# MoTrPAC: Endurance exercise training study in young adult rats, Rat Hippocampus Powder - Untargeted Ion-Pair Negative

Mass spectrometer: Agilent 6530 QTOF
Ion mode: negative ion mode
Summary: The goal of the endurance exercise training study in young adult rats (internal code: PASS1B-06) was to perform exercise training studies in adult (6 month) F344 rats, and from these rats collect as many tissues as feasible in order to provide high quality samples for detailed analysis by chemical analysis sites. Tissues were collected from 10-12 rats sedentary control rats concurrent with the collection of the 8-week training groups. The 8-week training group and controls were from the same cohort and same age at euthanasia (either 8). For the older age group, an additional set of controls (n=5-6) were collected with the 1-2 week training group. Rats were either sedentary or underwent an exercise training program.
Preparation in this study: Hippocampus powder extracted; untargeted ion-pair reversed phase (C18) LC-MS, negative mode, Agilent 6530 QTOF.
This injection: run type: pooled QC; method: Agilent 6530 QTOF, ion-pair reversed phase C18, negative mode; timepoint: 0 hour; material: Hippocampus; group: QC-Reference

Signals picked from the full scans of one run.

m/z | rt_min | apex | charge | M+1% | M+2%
661.034 | 13.52 | 2.6e3 | 1 | 58 | 104
811.047 | 13.52 | 2.5e3 | - | - | -
829.052 | 13.52 | 2.5e3 | 1 | 58 | -
869.049 | 13.52 | 2.3e3 | - | - | -
653.034 | 13.52 | 2.3e3 | - | - | -
785.056 | 13.52 | 2.2e3 | - | - | -
617.022 | 13.52 | 2.1e3 | - | - | -
897.053 | 13.52 | 2.0e3 | - | - | -
583.027 | 13.52 | 1.7e3 | - | - | -
589.023 | 13.52 | 1.4e3 | - | - | -
535.016 | 13.52 | 1.4e3 | - | - | -
915.046 | 13.52 | 1.3e3 | - | - | -
931.058 | 13.52 | 1.3e3 | - | - | -
557.008 | 13.52 | 1.3e3 | - | - | -
543.015 | 13.52 | 1.3e3 | - | - | -
935.050 | 13.52 | 1.2e3 | - | - | -
898.071 | 13.52 | 9.2e2 | - | - | -
633.032 | 13.54 | 2.9e3 | - | - | -
761.044 | 13.54 | 2.8e3 | 1 | 70 | 104
735.042 | 13.54 | 2.8e3 | - | - | -
839.053 | 13.54 | 2.7e3 | - | - | -
833.053 | 13.54 | 2.5e3 | - | - | -
731.038 | 13.54 | 2.5e3 | 1 | 67 | -
627.033 | 13.54 | 2.3e3 | 1 | 61 | -
849.056 | 13.54 | 2.1e3 | 1 | 67 | -
643.028 | 13.54 | 2.1e3 | - | - | -
742.049 | 13.54 | 1.9e3 | - | - | -
649.034 | 13.54 | 1.9e3 | - | - | -
867.060 | 13.54 | 1.9e3 | - | - | -
688.044 | 13.54 | 1.7e3 | - | - | -
726.036 | 13.54 | 1.6e3 | - | - | -
573.018 | 13.54 | 1.4e3 | - | - | -
901.065 | 13.54 | 1.4e3 | - | - | -
856.059 | 13.54 | 1.3e3 | - | - | -
789.049 | 13.55 | 2.8e3 | - | - | -
697.037 | 13.55 | 2.7e3 | - | - | -
769.051 | 13.55 | 2.7e3 | - | - | -
693.039 | 13.55 | 2.6e3 | - | - | -
690.037 | 13.55 | 2.5e3 | - | - | -
799.045 | 13.55 | 2.5e3 | 1 | 58 | 108
837.057 | 13.55 | 2.4e3 | - | - | -
714.040 | 13.55 | 2.1e3 | - | - | -
635.024 | 13.55 | 2.0e3 | - | - | -
887.056 | 13.55 | 2.0e3 | - | - | -
623.021 | 13.55 | 1.9e3 | 1 | 60 | -
863.054 | 13.55 | 1.9e3 | 1 | 65 | -
816.047 | 13.55 | 1.9e3 | - | - | -
822.055 | 13.55 | 1.9e3 | - | - | -
885.064 | 13.55 | 1.9e3 | - | - | -
865.065 | 13.55 | 1.8e3 | - | - | -
554.007 | 13.55 | 1.7e3 | - | - | -
704.045 | 13.55 | 1.7e3 | - | - | -
764.055 | 13.55 | 1.6e3 | - | - | -
678.021 | 13.55 | 1.5e3 | - | - | -
668.031 | 13.55 | 1.5e3 | - | - | -
884.063 | 13.55 | 1.4e3 | - | - | -
632.027 | 13.55 | 1.4e3 | - | - | -
820.049 | 13.55 | 1.4e3 | - | - | -
583.017 | 13.55 | 1.4e3 | - | - | -
614.030 | 13.55 | 1.2e3 | - | - | -
925.062 | 13.55 | 1.2e3 | - | - | -
916.080 | 13.55 | 9.7e2 | - | - | -
765.041 | 13.57 | 2.6e3 | 1 | 72 | 83
777.039 | 13.57 | 2.5e3 | 1 | 71 | 103
699.027 | 13.57 | 2.1e3 | - | - | -
599.019 | 13.57 | 1.8e3 | - | - | -
686.037 | 13.57 | 1.7e3 | - | - | -
676.036 | 13.57 | 1.5e3 | - | - | -
585.028 | 13.57 | 1.4e3 | - | - | -
909.058 | 13.57 | 1.4e3 | - | - | -
416.277 | 13.57 | 1.1e3 | - | - | -
654.042 | 13.57 | 1.0e3 | - | - | -
719.035 | 13.59 | 2.9e3 | - | - | -
725.040 | 13.59 | 2.8e3 | - | - | -
803.050 | 13.59 | 2.5e3 | - | - | -
693.032 | 13.59 | 2.5e3 | - | - | -
734.046 | 13.59 | 2.3e3 | - | - | -
831.051 | 13.59 | 2.2e3 | - | - | -
835.055 | 13.59 | 2.2e3 | - | - | -
794.052 | 13.59 | 1.8e3 | - | - | -
718.040 | 13.59 | 1.7e3 | - | - | -
579.026 | 13.59 | 1.5e3 | - | - | -
674.049 | 13.59 | 1.5e3 | - | - | -
782.049 | 13.59 | 1.4e3 | - | - | -
658.044 | 13.59 | 1.4e3 | - | - | -
684.041 | 13.59 | 1.4e3 | - | - | -
557.000 | 13.59 | 1.3e3 | - | - | -
100.934 | 13.59 | 1.3e3 | - | - | -
630.037 | 13.59 | 1.3e3 | - | - | -
640.042 | 13.59 | 1.2e3 | - | - | -
945.063 | 13.59 | 1.1e3 | - | - | -
929.060 | 13.59 | 1.0e3 | - | - | -
969.057 | 13.59 | 7.9e2 | - | - | -
715.037 | 13.60 | 3.4e3 | - | - | -
769.042 | 13.60 | 2.8e3 | - | - | -
845.049 | 13.60 | 2.5e3 | - | - | -
841.045 | 13.60 | 2.5e3 | - | - | -
790.055 | 13.60 | 1.8e3 | - | - | -
752.045 | 13.60 | 1.7e3 | - | - | -
889.053 | 13.60 | 1.7e3 | - | - | -
724.047 | 13.60 | 1.6e3 | - | - | -
722.047 | 13.60 | 1.6e3 | - | - | -
874.060 | 13.60 | 1.5e3 | - | - | -
447.135 | 13.60 | 1.5e3 | - | - | -
664.080 | 13.60 | 1.4e3 | - | - | -
390.001 | 13.60 | 1.3e3 | - | - | -
696.108 | 13.60 | 9.5e2 | - | - | -
948.067 | 13.60 | 7.9e2 | - | - | -
739.042 | 13.62 | 3.0e3 | - | - | -
783.050 | 13.62 | 2.7e3 | 1 | 67 | -
775.044 | 13.62 | 2.6e3 | 1 | 76 | -
663.023 | 13.62 | 2.1e3 | - | - | -
472.004 | 13.62 | 2.1e3 | - | - | -
810.056 | 13.62 | 1.9e3 | - | - | -
758.045 | 13.62 | 1.8e3 | - | - | -
760.040 | 13.62 | 1.8e3 | - | - | -
826.046 | 13.62 | 1.6e3 | - | - | -
688.037 | 13.62 | 1.6e3 | - | - | -
848.059 | 13.62 | 1.5e3 | - | - | -
652.026 | 13.62 | 1.4e3 | - | - | -
911.058 | 13.62 | 1.2e3 | - | - | -
533.006 | 13.62 | 1.1e3 | - | - | -
660.031 | 13.62 | 9.8e2 | - | - | -
523.003 | 13.62 | 8.5e2 | - | - | -
445.199 | 13.64 | 2.0e3 | - | - | -
625.020 | 13.64 | 1.9e3 | - | - | -
861.052 | 13.64 | 1.9e3 | - | - | -
786.052 | 13.64 | 1.8e3 | - | - | -
865.055 | 13.64 | 1.8e3 | - | - | -
881.069 | 13.64 | 1.7e3 | 1 | 78 | -
840.052 | 13.64 | 1.6e3 | - | - | -
700.039 | 13.64 | 1.4e3 | - | - | -
891.052 | 13.64 | 1.2e3 | - | - | -
910.057 | 13.64 | 1.1e3 | - | - | -
571.013 | 13.64 | 9.7e2 | - | - | -
967.059 | 13.64 | 8.8e2 | - | - | -
1166.696 | 13.65 | 3.3e3 | - | - | -
855.060 | 13.65 | 1.8e3 | - | - | -
629.026 | 13.65 | 1.8e3 | - | - | -
705.035 | 13.65 | 1.8e3 | - | - | -
893.050 | 13.65 | 1.7e3 | - | - | -
788.051 | 13.65 | 1.6e3 | - | - | -
694.038 | 13.65 | 1.5e3 | - | - | -
680.031 | 13.65 | 1.5e3 | - | - | -
871.058 | 13.65 | 1.4e3 | - | - | -
858.054 | 13.65 | 1.3e3 | - | - | -
537.017 | 13.65 | 1.2e3 | - | - | -
913.065 | 13.65 | 1.2e3 | - | - | -
896.059 | 13.65 | 1.1e3 | - | - | -
792.054 | 13.67 | 1.8e3 | - | - | -
1122.999 | 13.67 | 1.8e3 | - | - | -
806.050 | 13.67 | 1.8e3 | - | - | -
430.292 | 13.67 | 1.7e3 | - | - | -
760.047 | 13.67 | 1.7e3 | - | - | -
381.165 | 13.67 | 1.7e3 | - | - | -
820.062 | 13.67 | 1.6e3 | - | - | -
852.055 | 13.67 | 1.5e3 | - | - | -
754.055 | 13.67 | 1.4e3 | - | - | -
838.064 | 13.67 | 1.4e3 | - | - | -
907.057 | 13.67 | 1.4e3 | - | - | -
664.025 | 13.67 | 1.2e3 | - | - | -
601.358 | 13.67 | 9.0e2 | - | - | -
585.013 | 13.67 | 8.1e2 | - | - | -
526.162 | 13.67 | 8.1e2 | - | - | -
771.044 | 13.69 | 2.9e3 | - | - | -
637.024 | 13.69 | 2.7e3 | - | - | -
811.045 | 13.69 | 2.2e3 | - | - | -
773.049 | 13.69 | 2.1e3 | - | - | -
721.035 | 13.69 | 2.0e3 | - | - | -
741.040 | 13.69 | 2.0e3 | - | - | -
796.051 | 13.69 | 1.8e3 | - | - | -
842.049 | 13.69 | 1.7e3 | - | - | -
802.050 | 13.69 | 1.7e3 | - | - | -
834.053 | 13.69 | 1.7e3 | - | - | -
746.050 | 13.69 | 1.5e3 | - | - | -
846.044 | 13.69 | 1.5e3 | - | - | -
866.065 | 13.69 | 1.4e3 | - | - | -
617.011 | 13.69 | 1.3e3 | - | - | -
880.059 | 13.69 | 1.3e3 | - | - | -
444.162 | 13.69 | 1.3e3 | - | - | -
686.042 | 13.69 | 1.2e3 | - | - | -
828.064 | 13.69 | 1.2e3 | - | - | -
965.063 | 13.69 | 8.0e2 | - | - | -
868.066 | 13.70 | 2.3e3 | - | - | -
772.056 | 13.70 | 2.3e3 | - | - | -
737.030 | 13.70 | 1.9e3 | - | - | -
774.057 | 13.70 | 1.9e3 | - | - | -
728.047 | 13.70 | 1.7e3 | - | - | -
780.052 | 13.70 | 1.6e3 | - | - | -
790.048 | 13.70 | 1.4e3 | - | - | -
921.076 | 13.70 | 1.3e3 | - | - | -
561.020 | 13.70 | 7.8e2 | - | - | -
751.040 | 13.72 | 2.4e3 | - | - | -
731.029 | 13.72 | 2.1e3 | - | - | -
744.047 | 13.72 | 2.0e3 | - | - | -
850.062 | 13.72 | 1.7e3 | - | - | -
500.250 | 13.72 | 1.6e3 | - | - | -
599.012 | 13.72 | 1.4e3 | - | - | -
698.031 | 13.72 | 1.4e3 | - | - | -
782.043 | 13.72 | 1.3e3 | - | - | -
862.046 | 13.72 | 1.3e3 | - | - | -
902.059 | 13.72 | 1.0e3 | - | - | -
603.015 | 13.72 | 9.9e2 | - | - | -
997.059 | 13.72 | 8.2e2 | - | - | -
854.059 | 13.74 | 1.7e3 | - | - | -
814.058 | 13.74 | 1.5e3 | - | - | -
798.041 | 13.74 | 1.5e3 | - | - | -
872.054 | 13.74 | 1.3e3 | - | - | -
615.017 | 13.74 | 1.2e3 | - | - | -
886.065 | 13.74 | 1.1e3 | - | - | -
638.020 | 13.74 | 1.0e3 | - | - | -
679.029 | 13.75 | 2.0e3 | - | - | -
757.525 | 13.75 | 2.0e3 | - | - | -
750.044 | 13.75 | 1.9e3 | - | - | -
810.044 | 13.75 | 1.7e3 | - | - | -
705.026 | 13.75 | 1.7e3 | - | - | -
816.044 | 13.75 | 1.5e3 | - | - | -
704.055 | 13.75 | 1.5e3 | - | - | -
800.060 | 13.75 | 1.5e3 | - | - | -
734.056 | 13.75 | 1.4e3 | - | - | -
710.048 | 13.75 | 1.3e3 | - | - | -
587.013 | 13.75 | 1.2e3 | - | - | -
929.050 | 13.75 | 1.1e3 | - | - | -
836.574 | 13.77 | 1.7e3 | - | - | -
846.063 | 13.77 | 1.4e3 | - | - | -
876.065 | 13.77 | 1.3e3 | - | - | -
896.078 | 13.77 | 1.2e3 | - | - | -
682.029 | 13.77 | 1.2e3 | - | - | -
900.072 | 13.77 | 1.2e3 | - | - | -
690.049 | 13.77 | 1.1e3 | - | - | -
939.057 | 13.77 | 1.1e3 | - | - | -
932.075 | 13.77 | 9.9e2 | - | - | -
804.527 | 13.79 | 2.7e3 | - | - | -
796.496 | 13.79 | 2.3e3 | 1 | 71 | -
567.391 | 13.79 | 2.2e3 | - | - | -
782.482 | 13.79 | 2.2e3 | 1 | 65 | -
683.028 | 13.79 | 1.9e3 | - | - | -
819.047 | 13.79 | 1.8e3 | - | - | -
707.039 | 13.79 | 1.8e3 | - | - | -
835.570 | 13.79 | 1.7e3 | - | - | -
667.019 | 13.79 | 1.5e3 | - | - | -
703.366 | 13.79 | 1.5e3 | - | - | -
832.591 | 13.79 | 1.4e3 | - | - | -
445.302 | 13.79 | 1.4e3 | - | - | -
862.064 | 13.79 | 1.3e3 | - | - | -
712.413 | 13.79 | 1.3e3 | - | - | -
763.523 | 13.79 | 1.1e3 | - | - | -
914.072 | 13.79 | 1.0e3 | - | - | -
801.550 | 13.79 | 9.3e2 | - | - | -
547.254 | 13.80 | 1.8e3 | - | - | -
778.047 | 13.80 | 1.4e3 | - | - | -
872.068 | 13.80 | 1.2e3 | - | - | -
890.067 | 13.80 | 1.2e3 | - | - | -
916.078 | 13.80 | 1.1e3 | - | - | -
951.057 | 13.80 | 1.1e3 | - | - | -
1117.044 | 13.80 | 1.0e3 | - | - | -
658.041 | 13.80 | 1.0e3 | - | - | -
843.055 | 13.82 | 1.7e3 | - | - | -
820.055 | 13.82 | 1.5e3 | - | - | -
786.065 | 13.82 | 1.5e3 | - | - | -
847.045 | 13.82 | 1.3e3 | - | - | -
593.021 | 13.82 | 1.3e3 | - | - | -
848.062 | 13.82 | 1.2e3 | - | - | -
716.032 | 13.82 | 1.2e3 | - | - | -
474.983 | 13.82 | 1.0e3 | - | - | -
401.898 | 13.84 | 3.2e3 | - | - | -
823.044 | 13.84 | 2.0e3 | - | - | -
714.044 | 13.84 | 2.0e3 | - | - | -
798.049 | 13.84 | 1.8e3 | - | - | -
735.030 | 13.84 | 1.5e3 | - | - | -
884.068 | 13.84 | 1.3e3 | - | - | -
1145.044 | 13.84 | 1.1e3 | - | - | -
573.313 | 13.84 | 9.0e2 | - | - | -
287.122 | 13.85 | 2.1e3 | - | - | -
691.035 | 13.85 | 1.7e3 | - | - | -
788.066 | 13.85 | 1.5e3 | - | - | -
865.050 | 13.85 | 1.5e3 | - | - | -
645.016 | 13.85 | 1.4e3 | - | - | -
734.044 | 13.85 | 1.2e3 | - | - | -
651.021 | 13.85 | 1.2e3 | - | - | -
858.070 | 13.85 | 1.2e3 | - | - | -
898.069 | 13.85 | 1.1e3 | - | - | -
625.020 | 13.85 | 1.1e3 | - | - | -
636.010 | 13.85 | 9.6e2 | - | - | -
496.308 | 13.87 | 2.3e3 | - | - | -
758.034 | 13.87 | 1.9e3 | - | - | -
804.052 | 13.87 | 1.9e3 | - | - | -
687.030 | 13.87 | 1.6e3 | - | - | -
784.060 | 13.87 | 1.5e3 | - | - | -
726.034 | 13.87 | 1.4e3 | - | - | -
724.034 | 13.87 | 1.3e3 | - | - | -
721.024 | 13.87 | 1.3e3 | - | - | -
706.036 | 13.87 | 1.2e3 | - | - | -
808.048 | 13.87 | 1.1e3 | - | - | -
493.330 | 13.87 | 1.1e3 | - | - | -
615.028 | 13.87 | 1.0e3 | - | - | -
889.056 | 13.87 | 1.0e3 | - | - | -
1145.061 | 13.87 | 9.9e2 | - | - | -
816.059 | 13.89 | 1.9e3 | - | - | -
551.326 | 13.89 | 1.6e3 | - | - | -
794.064 | 13.89 | 1.4e3 | - | - | -
824.049 | 13.89 | 1.4e3 | - | - | -
768.057 | 13.89 | 1.4e3 | - | - | -
717.022 | 13.89 | 1.4e3 | - | - | -
827.030 | 13.89 | 1.3e3 | - | - | -
694.027 | 13.89 | 1.2e3 | - | - | -
708.043 | 13.89 | 1.2e3 | - | - | -
492.257 | 13.89 | 1.2e3 | - | - | -
878.065 | 13.89 | 1.1e3 | - | - | -
1115.062 | 13.89 | 1.1e3 | - | - | -
897.051 | 13.89 | 1.1e3 | - | - | -
1083.039 | 13.89 | 1.1e3 | - | - | -
1167.049 | 13.89 | 1.0e3 | - | - | -
934.066 | 13.89 | 9.7e2 | - | - | -
408.282 | 13.90 | 2.0e3 | - | - | -
514.360 | 13.90 | 1.8e3 | - | - | -
834.044 | 13.90 | 1.6e3 | - | - | -
787.034 | 13.90 | 1.5e3 | - | - | -
776.040 | 13.90 | 1.4e3 | - | - | -
728.034 | 13.90 | 1.4e3 | - | - | -
818.053 | 13.90 | 1.4e3 | - | - | -
780.041 | 13.90 | 1.3e3 | - | - | -
870.071 | 13.90 | 1.3e3 | - | - | -
712.035 | 13.90 | 1.3e3 | - | - | -
551.029 | 13.90 | 1.2e3 | - | - | -
657.022 | 13.90 | 1.2e3 | - | - | -
1095.040 | 13.90 | 1.1e3 | - | - | -
844.047 | 13.90 | 1.1e3 | - | - | -
710.056 | 13.90 | 9.4e2 | - | - | -
473.219 | 13.92 | 2.9e3 | - | - | -
812.048 | 13.92 | 1.8e3 | - | - | -
681.019 | 13.92 | 1.6e3 | - | - | -
697.021 | 13.92 | 1.3e3 | - | - | -
756.051 | 13.92 | 1.2e3 | - | - | -
928.066 | 13.92 | 1.2e3 | - | - | -
853.052 | 13.92 | 1.2e3 | - | - | -
912.069 | 13.92 | 1.1e3 | - | - | -
720.038 | 13.92 | 1.0e3 | - | - | -
864.063 | 13.92 | 9.5e2 | - | - | -
907.051 | 13.92 | 8.8e2 | - | - | -
755.035 | 13.94 | 1.7e3 | - | - | -
743.032 | 13.94 | 1.6e3 | - | - | -
854.052 | 13.94 | 1.5e3 | - | - | -
749.040 | 13.94 | 1.5e3 | - | - | -
1099.062 | 13.94 | 1.1e3 | - | - | -
714.031 | 13.94 | 1.0e3 | - | - | -
925.052 | 13.94 | 9.9e2 | - | - | -
993.038 | 13.94 | 9.1e2 | - | - | -
498.291 | 13.95 | 1.8e3 | - | - | -
722.042 | 13.95 | 1.5e3 | - | - | -
741.033 | 13.95 | 1.3e3 | - | - | -
675.020 | 13.95 | 1.3e3 | - | - | -
858.051 | 13.95 | 1.3e3 | - | - | -
911.018 | 13.95 | 1.2e3 | - | - | -
631.015 | 13.95 | 1.2e3 | - | - | -
822.044 | 13.95 | 1.1e3 | - | - | -
771.055 | 13.95 | 1.1e3 | - | - | -
811.062 | 13.95 | 1.1e3 | - | - | -
891.035 | 13.95 | 9.5e2 | - | - | -
477.953 | 13.95 | 8.0e2 | - | - | -
112.986 | 13.97 | 2.1e3 | - | - | -
788.051 | 13.97 | 1.4e3 | - | - | -
806.038 | 13.97 | 1.3e3 | - | - | -
840.043 | 13.97 | 1.2e3 | 1 | 85 | -
1043.037 | 13.97 | 1.1e3 | - | - | -
929.041 | 13.97 | 1.0e3 | - | - | -
930.059 | 13.97 | 9.5e2 | - | - | -
1058.062 | 13.97 | 9.1e2 | - | - | -
617.012 | 13.97 | 8.9e2 | - | - | -
1123.012 | 13.98 | 2.3e3 | - | - | -
838.054 | 13.98 | 1.3e3 | - | - | -
1059.057 | 13.98 | 1.3e3 | - | - | -
884.049 | 13.98 | 1.0e3 | - | - | -
231.943 | 14.00 | 2.4e3 | - | - | -
1159.057 | 14.00 | 1.9e3 | - | - | -
402.296 | 14.00 | 1.6e3 | - | - | -
1011.042 | 14.00 | 1.3e3 | - | - | -
779.045 | 14.00 | 1.2e3 | - | - | -
932.051 | 14.00 | 1.2e3 | - | - | -
1078.057 | 14.00 | 1.2e3 | 1 | 104 | -
693.025 | 14.00 | 1.1e3 | - | - | -
845.033 | 14.00 | 9.2e2 | - | - | -
1081.038 | 14.02 | 1.6e3 | - | - | -
513.993 | 14.02 | 1.5e3 | - | - | -
977.041 | 14.02 | 1.3e3 | - | - | -
870.058 | 14.02 | 1.2e3 | - | - | -
1016.055 | 14.02 | 1.2e3 | - | - | -
862.051 | 14.02 | 1.1e3 | - | - | -
973.045 | 14.02 | 1.1e3 | - | - | -
1176.049 | 14.02 | 1.1e3 | - | - | -
961.042 | 14.02 | 1.1e3 | - | - | -
889.034 | 14.02 | 1.1e3 | - | - | -
556.982 | 14.02 | 1.1e3 | - | - | -
921.036 | 14.02 | 1.1e3 | - | - | -
1156.071 | 14.02 | 9.9e2 | - | - | -
1062.066 | 14.02 | 9.6e2 | - | - | -
678.015 | 14.02 | 9.5e2 | - | - | -
539.285 | 14.03 | 2.5e3 | 1 | 44 | -
479.264 | 14.03 | 1.8e3 | - | - | -
973.030 | 14.03 | 1.2e3 | - | - | -
